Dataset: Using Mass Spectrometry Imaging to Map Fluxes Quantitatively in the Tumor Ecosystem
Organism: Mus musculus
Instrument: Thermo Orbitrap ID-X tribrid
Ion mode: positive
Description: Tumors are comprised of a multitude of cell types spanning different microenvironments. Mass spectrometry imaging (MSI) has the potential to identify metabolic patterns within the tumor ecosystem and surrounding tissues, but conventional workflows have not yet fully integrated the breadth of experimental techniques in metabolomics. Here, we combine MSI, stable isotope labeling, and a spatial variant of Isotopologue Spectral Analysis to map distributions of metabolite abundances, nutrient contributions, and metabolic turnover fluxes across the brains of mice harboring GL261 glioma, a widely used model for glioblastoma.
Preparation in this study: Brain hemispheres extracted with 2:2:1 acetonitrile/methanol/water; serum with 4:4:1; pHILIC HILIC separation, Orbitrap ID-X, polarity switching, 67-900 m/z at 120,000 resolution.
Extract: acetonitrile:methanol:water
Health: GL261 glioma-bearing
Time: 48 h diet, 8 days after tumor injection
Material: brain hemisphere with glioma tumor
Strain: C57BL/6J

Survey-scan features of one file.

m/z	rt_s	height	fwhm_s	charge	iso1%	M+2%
97.028	405	3.2e4	5	-	-	-
146.980	405	3.1e4	14	-	-	-
127.073	405	2.8e4	12	-	-	-
250.998	405	2.7e4	7	-	-	-
76.039	405	2.6e4	7	-	-	-
133.074	405	2.5e4	12	-	-	-
90.091	405	1.6e4	12	-	-	-
95.060	405	1.2e4	14	-	-	-
124.087	405	1.0e4	11	-	-	-
103.131	405	9.6e3	9	-	-	-
203.114	407	5.8e4	9	-	-	-
123.055	407	3.1e4	12	-	-	-
335.064	407	1.4e4	9	-	-	-
294.041	407	1.3e4	11	-	-	-
114.091	407	1.2e4	13	-	-	-
82.048	407	6.0e3	18	-	-	-
76.039	408	5.9e4	5	-	-	-
97.028	408	5.7e4	7	-	-	-
430.086	408	5.0e4	9	-	-	-
540.099	408	4.2e4	9	-	-	-
83.060	408	3.7e4	14	-	-	-
231.098	408	3.5e4	11	-	-	-
110.071	408	2.8e4	7	-	-	-
185.070	408	2.6e4	9	-	-	-
156.076	408	2.5e4	11	-	-	-
258.105	408	2.3e4	7	-	-	-
249.064	408	2.2e4	16	-	-	-
175.107	408	2.2e4	11	-	-	-
347.025	408	1.7e4	9	-	-	-
104.107	408	1.3e4	16	-	-	-
320.037	408	1.1e4	7	-	-	-
221.065	408	8.9e3	9	-	-	-
103.955	408	5.8e3	11	-	-	-
160.097	408	5.6e3	14	-	-	-
145.985	408	5.3e3	46	-	-	-
84.081	408	4.9e3	22	-	-	-
399.129	410	6.3e4	9	-	-	-
194.085	410	5.8e4	11	-	-	-
102.127	410	5.3e4	22	-	-	-
198.050	410	3.5e4	7	-	-	-
119.064	410	3.2e4	9	-	-	-
276.114	410	3.0e4	7	-	-	-
170.092	410	2.5e4	14	-	-	-
190.107	410	1.9e4	12	-	-	-
427.151	410	1.8e4	7	-	-	-
308.085	410	1.8e4	20	-	-	-
138.091	410	1.7e4	22	-	-	-
263.050	410	1.6e4	16	-	-	-
205.082	410	1.6e4	11	-	-	-
176.962	410	1.5e4	11	-	-	-
203.085	410	1.5e4	23	-	-	-
329.149	410	1.2e4	11	-	-	-
395.161	410	1.2e4	9	-	-	-
151.087	410	1.2e4	13	-	-	-
302.063	410	1.0e4	11	-	-	-
73.040	410	6.2e3	7	-	-	-
136.062	412	2.9e4	16	-	-	-
104.037	412	2.5e4	13	-	-	-
105.045	412	2.5e4	43	-	-	-
176.971	412	2.2e4	13	-	-	-
228.111	412	1.9e4	7	-	-	-
95.060	412	1.5e4	18	-	-	-
234.077	412	1.2e4	18	-	-	-
113.107	412	1.1e4	14	-	-	-
103.075	412	1.1e4	25	-	-	-
210.084	412	1.1e4	9	-	-	-
116.070	412	1.0e4	13	-	-	-
176.067	412	8.2e3	7	-	-	-
203.139	412	7.5e3	18	-	-	-
133.062	412	6.2e3	14	-	-	-
126.055	412	5.7e3	22	-	-	-
260.027	412	5.5e3	7	-	-	-
116.143	414	3.4e4	13	-	-	-
255.064	414	2.6e4	9	-	-	-
90.091	414	2.5e4	11	-	-	-
511.097	414	2.5e4	9	-	-	-
775.135	414	2.4e4	7	-	-	-
112.051	414	2.3e4	22	-	-	-
249.096	414	2.1e4	9	-	-	-
181.108	414	1.9e4	9	-	-	-
309.129	414	1.6e4	9	-	-	-
101.071	414	1.4e4	7	-	-	-
275.135	414	1.3e4	7	-	-	-
124.087	414	1.1e4	18	-	-	-
252.108	414	9.4e3	9	-	-	-
131.118	414	6.7e3	27	-	-	-
325.106	414	6.2e3	7	-	-	-
349.074	414	5.8e3	9	-	-	-
127.073	416	3.7e4	29	-	-	-
113.071	416	3.1e4	7	-	-	-
204.086	416	2.8e4	7	-	-	-
115.086	416	1.8e4	7	-	-	-
145.133	416	1.0e4	7	-	-	-
166.086	416	9.9e3	11	-	-	-
260.053	416	9.4e3	9	-	-	-
159.074	417	6.7e4	9	-	-	-
582.061	417	5.0e4	9	1	19	-
157.011	417	4.9e4	7	-	-	-
284.053	417	2.3e4	18	-	-	-
262.103	417	2.0e4	11	-	-	-
